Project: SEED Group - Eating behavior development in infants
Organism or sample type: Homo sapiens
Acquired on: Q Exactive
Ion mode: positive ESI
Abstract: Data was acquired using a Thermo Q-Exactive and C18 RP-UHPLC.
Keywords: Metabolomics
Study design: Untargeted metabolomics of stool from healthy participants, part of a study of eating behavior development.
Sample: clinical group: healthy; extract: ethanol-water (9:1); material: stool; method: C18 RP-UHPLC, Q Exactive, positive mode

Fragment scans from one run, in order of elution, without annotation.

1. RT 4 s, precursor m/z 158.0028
up to 5%: m/z 55.935,84.960,90.948,112.112,125.961,128.951,135.945,146.961,153.956,158.003
5 to 20%: m/z 78.997
over 20%: m/z 97.008,106.992,125.002

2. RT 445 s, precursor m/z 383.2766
up to 5%: m/z 69.070,81.070,86.060,86.097,93.070,95.085,105.070,109.101,145.134,322.243,338.342,365.321,366.336
over 20%: m/z 383.277

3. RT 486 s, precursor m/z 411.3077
up to 5%: m/z 105.070
over 20%: m/z 411.309

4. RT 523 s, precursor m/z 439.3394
up to 5%: m/z 105.070
over 20%: m/z 439.341

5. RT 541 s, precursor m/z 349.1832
5 to 20%: m/z 331.310
over 20%: m/z 349.183
